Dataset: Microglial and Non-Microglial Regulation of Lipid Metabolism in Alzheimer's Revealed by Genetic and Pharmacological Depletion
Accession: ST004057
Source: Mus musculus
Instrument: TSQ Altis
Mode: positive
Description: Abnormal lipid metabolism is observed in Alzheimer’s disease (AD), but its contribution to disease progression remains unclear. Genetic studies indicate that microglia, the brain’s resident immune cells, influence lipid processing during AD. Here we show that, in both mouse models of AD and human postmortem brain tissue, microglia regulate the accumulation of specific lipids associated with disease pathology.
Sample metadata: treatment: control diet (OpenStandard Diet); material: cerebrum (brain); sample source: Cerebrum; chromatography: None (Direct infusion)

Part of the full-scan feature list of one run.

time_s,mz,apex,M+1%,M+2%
2,500.3,5.7e5,-,-
5,507.0,3.8e5,-,-
5,711.9,3.5e5,-,-
5,700.0,2.9e5,-,-
6,970.7,3.0e5,-,-
6,610.1,2.9e5,-,-
6,639.6,2.7e5,-,-
7,897.7,4.9e5,-,-
8,968.6,3.2e5,-,-
8,627.1,2.7e5,-,-
9,828.3,4.2e5,-,-
9,882.4,4.0e5,-,-
9,691.1,3.1e5,-,-
9,856.2,2.9e5,-,-
10,685.1,3.4e5,-,-
10,887.3,2.7e5,-,-
11,748.7,7.8e5,-,-
11,867.7,4.4e5,-,-
11,902.3,2.9e5,-,-
12,878.2,2.9e5,-,-
13,595.4,5.4e5,-,-
13,880.6,5.2e5,-,-
13,601.3,4.1e5,-,-
13,702.9,4.1e5,-,-
13,713.0,3.7e5,-,-
13,671.4,3.6e5,-,-
13,615.9,2.6e5,-,-
14,510.2,3.3e5,-,-
14,629.8,2.9e5,-,-
14,602.0,2.7e5,-,-
15,837.0,3.5e5,-,-
15,551.0,3.1e5,-,-
15,629.1,2.9e5,-,-
16,969.1,3.2e5,-,-
16,572.8,2.9e5,-,-
16,971.1,2.6e5,-,-
17,703.6,3.3e5,-,-
17,600.3,3.2e5,-,-
17,985.3,2.7e5,-,-
18,826.6,5.9e5,-,-
18,906.6,4.9e5,-,-
18,905.7,4.4e5,-,-
18,968.3,3.2e5,-,-
18,977.0,3.0e5,-,-
18,728.8,2.8e5,-,-
18,899.0,2.7e5,-,-
18,943.3,2.6e5,-,-
18,538.6,2.6e5,-,-
19,843.9,3.1e5,-,-
19,590.9,2.7e5,-,-
19,631.9,2.7e5,-,-
19,645.8,2.6e5,-,-
20,716.9,3.0e5,-,-
20,991.8,2.7e5,-,-
21,898.3,3.4e5,-,-
21,688.1,3.4e5,-,-
21,890.7,3.2e5,-,-
21,689.7,3.1e5,-,-
21,603.0,2.8e5,-,-
21,858.3,2.8e5,-,-
22,721.5,3.7e5,-,-
22,648.3,3.2e5,-,-
22,944.2,2.7e5,-,-
22,997.9,2.6e5,-,-
23,685.5,4.6e5,-,-
23,914.1,4.1e5,-,-
23,720.1,3.2e5,-,-
23,991.5,2.7e5,-,-
24,881.7,2.9e5,-,-
25,730.8,4.0e5,-,-
25,615.4,3.5e5,-,-
25,897.4,3.4e5,-,-
25,902.9,3.0e5,-,-
26,727.5,6.3e5,-,-
26,968.7,2.7e5,-,-
26,879.2,2.6e5,-,-
26,647.7,2.6e5,-,-
27,718.3,3.0e5,-,-
27,690.2,2.8e5,-,-
27,918.4,2.7e5,-,-
28,846.3,4.0e5,-,-
28,707.0,3.8e5,-,-
28,596.3,3.2e5,-,-
28,826.9,3.0e5,-,-
29,729.5,3.4e5,-,-
29,951.5,2.6e5,84,-
29,943.9,2.6e5,-,-
29,940.7,2.6e5,-,-
30,577.0,4.1e5,38,-
30,912.7,3.5e5,-,-
30,915.9,3.2e5,-,-
31,826.1,3.6e5,-,-
31,968.0,3.2e5,-,-
31,901.1,2.8e5,-,-
32,982.5,2.9e5,-,-
32,866.2,2.7e5,-,-
32,941.8,2.6e5,-,-
33,746.8,1.1e6,-,-
33,688.6,7.9e5,-,-
33,689.3,4.5e5,-,-
33,573.0,2.8e5,-,-
33,998.5,2.7e5,-,-
33,956.8,2.6e5,-,-
34,729.1,2.7e5,-,-
35,898.5,4.0e5,-,-
35,952.6,3.1e5,-,-
35,911.0,2.7e5,-,-
36,729.4,3.1e5,-,-
36,660.5,3.1e5,-,-
36,983.7,2.8e5,-,-
37,750.1,1.0e6,-,-
37,827.4,3.8e5,-,-
37,896.9,3.5e5,-,-
37,717.2,3.4e5,-,-
37,891.9,2.9e5,-,-
37,987.2,2.8e5,-,-
37,940.1,2.7e5,-,-
38,531.3,8.8e5,-,-
38,914.5,3.6e5,-,-
38,967.7,2.8e5,-,-
39,931.6,3.6e5,-,-
39,871.1,2.9e5,-,-
39,691.1,2.9e5,-,-
39,690.3,2.8e5,-,-
39,929.8,2.7e5,-,-
40,897.4,4.2e5,-,-
40,988.8,2.8e5,86,-
40,926.0,2.8e5,-,-
41,884.7,5.5e5,-,-
41,966.9,3.1e5,-,-
41,719.6,3.1e5,-,-
41,894.8,2.8e5,-,-
41,986.7,2.8e5,-,-
41,627.4,2.7e5,-,-
42,887.9,4.3e5,-,-
42,707.6,4.0e5,-,-
42,643.5,3.2e5,-,-
42,985.3,3.1e5,-,-
42,930.7,2.9e5,-,-
42,867.9,2.6e5,-,-
43,945.7,2.9e5,-,-
43,889.8,2.7e5,-,-
44,689.0,3.0e5,-,-
44,876.0,2.8e5,-,-
45,730.6,6.5e5,-,-
45,906.3,3.0e5,74,-
45,972.3,2.9e5,-,-
45,600.6,2.8e5,-,-
45,566.3,2.6e5,-,-
46,645.5,7.1e5,-,-
46,644.6,4.4e5,-,-
46,895.9,3.4e5,-,-
46,890.7,2.9e5,-,-
46,937.2,2.9e5,-,-
46,941.0,2.9e5,-,-
46,859.0,2.7e5,-,-
47,895.3,4.0e5,-,-
47,951.8,3.4e5,-,-
47,702.9,2.8e5,-,-
47,902.3,2.8e5,-,-
47,911.4,2.6e5,-,-
48,884.2,3.2e5,-,-
48,972.3,2.9e5,-,-
48,869.3,2.9e5,-,-
48,866.3,2.7e5,-,-
48,945.1,2.7e5,-,-
49,916.7,3.8e5,-,-
49,995.7,2.8e5,-,-
49,953.1,2.7e5,-,-
49,647.7,2.6e5,-,-
50,887.1,3.4e5,-,-
50,863.8,3.3e5,-,-
50,994.3,3.1e5,81,-
50,987.7,2.9e5,-,-
50,989.2,2.6e5,-,-
51,631.9,3.0e5,-,-
51,874.4,2.8e5,-,-
51,885.2,2.8e5,-,-
51,971.6,2.7e5,-,-
51,924.7,2.6e5,-,-
52,511.2,3.8e5,-,-
52,717.6,3.6e5,-,-
52,960.9,3.5e5,-,-
52,687.4,3.2e5,-,-
52,545.4,3.0e5,-,-
52,515.5,2.8e5,-,-
52,941.5,2.7e5,-,-
52,553.4,2.6e5,-,-
53,846.3,3.7e5,-,-
53,745.2,3.1e5,-,-
53,919.5,2.7e5,-,-
53,640.8,2.7e5,-,-
54,970.6,3.2e5,-,-
54,935.3,2.9e5,-,-
54,943.6,2.6e5,-,-
55,970.2,3.2e5,-,-
55,974.5,3.1e5,-,-
55,926.7,2.9e5,-,-
55,909.2,2.8e5,-,-
56,924.5,3.3e5,-,-
56,968.8,2.8e5,-,-
56,591.4,2.7e5,-,-
56,715.5,2.7e5,-,-
56,973.0,2.6e5,-,-
57,874.9,3.5e5,-,-
57,825.2,3.4e5,-,-
57,950.8,3.1e5,-,-
57,892.4,2.7e5,-,-
57,903.9,2.6e5,-,-
58,724.9,7.5e5,-,-
58,748.0,6.5e5,-,-
58,874.1,2.8e5,-,-
58,967.6,2.8e5,-,-
58,890.4,2.8e5,-,-
59,746.6,1.1e6,-,-
59,710.3,6.8e5,-,-
59,899.8,4.4e5,-,-
59,718.6,3.2e5,-,-
59,885.7,3.1e5,-,-
59,983.4,2.6e5,-,-
60,750.3,7.1e5,-,-
60,988.4,3.2e5,-,-
60,971.0,2.9e5,-,-
301,962.6,3.0e5,-,-
301,906.8,2.8e5,-,-
303,699.7,3.1e5,-,-
303,870.9,3.0e5,-,-
303,957.3,2.9e5,-,-
304,894.4,2.7e5,-,-
305,828.3,5.0e5,-,-
305,880.4,3.6e5,-,-
305,844.4,4.8e5,-,-
305,995.9,2.8e5,-,-
305,989.8,2.6e5,-,-
306,895.9,2.8e5,-,-
306,981.2,2.7e5,-,-
306,877.2,2.7e5,-,-
307,689.4,3.2e5,-,-
308,881.4,3.0e5,-,-
309,750.4,6.4e5,-,-
309,904.7,3.4e5,-,-
309,969.6,3.4e5,-,-
309,745.3,3.1e5,-,-
309,864.4,3.6e5,-,-
309,730.2,3.1e5,-,-
309,903.3,2.6e5,-,-
311,942.0,2.7e5,-,-
312,865.6,3.3e5,-,-
312,895.5,3.1e5,-,-
313,825.3,3.1e5,-,-
313,826.9,2.9e5,-,-
313,859.0,2.6e5,-,-
314,910.6,2.7e5,-,-
314,691.7,2.6e5,-,-
316,896.7,3.2e5,-,-
317,988.7,2.7e5,-,-
317,882.4,2.7e5,-,-
317,971.0,2.6e5,-,-
318,888.4,3.0e5,-,-
318,902.9,2.8e5,-,-
318,929.7,2.8e5,-,-
318,943.8,2.6e5,-,-
319,884.3,3.4e5,62,-
319,916.7,2.6e5,-,-
320,965.2,2.6e5,-,-
321,942.6,2.7e5,-,-
321,884.7,3.7e5,-,-
321,869.8,3.6e5,-,-
322,745.6,3.8e5,-,-
322,866.2,2.7e5,-,-
322,980.3,2.6e5,-,-
322,906.6,2.6e5,-,-
323,881.1,2.8e5,-,-
323,655.4,2.6e5,-,-
324,856.6,4.2e5,-,-
324,880.6,3.1e5,-,-
324,925.2,2.9e5,-,-
324,901.1,2.7e5,-,-
324,935.8,2.7e5,-,-
325,828.1,4.3e5,-,-
325,743.9,4.0e5,-,-
325,970.4,3.1e5,-,-
325,621.1,2.8e5,-,-
325,927.1,2.7e5,-,-
325,876.2,2.7e5,-,-
325,903.7,2.6e5,-,-
325,822.9,7.5e5,66,-
325,946.8,2.7e5,95,-
325,717.3,2.6e5,-,-
326,911.0,2.6e5,85,-
328,749.1,6.4e5,-,-
328,751.1,6.1e5,-,-
328,669.1,3.4e5,-,-
328,687.8,3.1e5,-,-
328,929.2,2.6e5,-,-
329,930.8,3.0e5,-,-
329,707.0,2.7e5,-,-
329,651.7,3.4e5,-,-
329,717.6,3.2e5,-,-
330,892.7,3.0e5,-,-
330,935.4,2.7e5,-,-
330,971.1,2.6e5,-,-
331,944.7,3.0e5,-,-
331,882.2,2.8e5,-,-
331,929.8,2.7e5,-,-
331,899.9,2.6e5,-,-
332,913.8,5.3e5,-,-
332,995.3,2.6e5,-,-
333,730.3,4.2e5,-,-
333,871.3,3.0e5,-,-
333,860.3,2.8e5,-,-
333,927.9,2.7e5,-,-
333,691.7,2.6e5,-,-
335,719.6,3.0e5,-,-
335,993.7,2.8e5,-,-
335,951.8,2.7e5,-,-
336,898.2,3.6e5,-,-
336,716.4,2.9e5,-,-
336,972.2,2.9e5,-,-
336,633.5,2.7e5,-,-
337,893.0,2.7e5,-,-
337,777.9,7.4e5,-,-
337,748.8,7.2e5,-,-
338,938.7,3.1e5,-,-
339,862.6,4.9e5,-,-
339,874.6,3.4e5,-,-
339,968.9,2.7e5,-,-
339,884.8,2.6e5,-,-
340,718.6,3.1e5,-,-
340,893.5,3.0e5,-,-
340,869.5,2.9e5,-,-
340,967.1,2.6e5,-,-
341,942.5,2.9e5,-,-
341,986.9,2.8e5,-,-
341,970.0,2.8e5,88,-
341,868.8,2.6e5,-,-
342,707.5,4.9e5,-,-
342,858.2,2.9e5,-,-
342,922.5,2.8e5,-,-
342,975.2,2.8e5,-,-
342,882.4,2.7e5,-,-
343,860.9,3.5e5,-,-
343,691.1,2.8e5,-,-
345,825.5,4.3e5,-,-
345,869.7,3.7e5,-,-
345,687.2,2.7e5,-,-
346,915.3,2.7e5,-,-
347,887.6,3.0e5,-,-
348,826.9,3.6e5,-,-
349,889.7,2.7e5,-,-
350,729.2,3.0e5,-,-
350,920.8,3.0e5,-,-
350,944.2,2.9e5,-,-
350,932.6,2.9e5,-,-
350,992.6,2.8e5,-,-
350,703.1,2.6e5,-,-
351,892.5,3.2e5,-,-
351,689.3,3.2e5,-,-
351,877.7,3.1e5,-,-
351,869.0,2.9e5,-,-
351,619.3,2.7e5,-,-
351,937.9,2.7e5,-,-
351,950.4,2.6e5,-,-
351,911.5,2.6e5,-,-
352,890.5,2.9e5,79,-
352,928.8,2.9e5,63,-
352,611.4,2.9e5,-,-
352,721.6,2.8e5,-,-
352,936.7,2.7e5,-,-
352,676.8,2.7e5,-,-
353,746.6,1.2e6,-,-
354,645.6,5.4e5,-,-
354,827.4,3.5e5,-,-
354,727.0,3.0e5,-,-
354,894.9,3.0e5,-,-
354,933.8,2.8e5,-,-
354,956.2,2.7e5,77,-
354,863.7,2.7e5,-,-
354,962.5,2.6e5,-,-
354,940.7,2.6e5,-,-
354,906.6,2.8e5,-,-
355,708.3,4.5e5,-,-
355,860.1,3.6e5,-,-
355,687.6,3.4e5,-,-
355,720.7,3.1e5,-,-
355,629.2,2.9e5,-,-
355,903.4,2.6e5,-,-
356,749.8,5.1e5,-,-
356,667.3,3.1e5,-,-
356,930.6,3.0e5,-,-
356,970.3,2.8e5,-,-
357,984.7,2.8e5,-,-
357,921.5,2.7e5,-,-
357,917.9,2.7e5,-,-
358,910.4,2.8e5,-,-
358,957.8,2.9e5,-,-
358,938.7,2.7e5,-,-
359,864.8,4.4e5,-,-
359,827.6,4.2e5,-,-
360,605.4,3.0e5,-,-
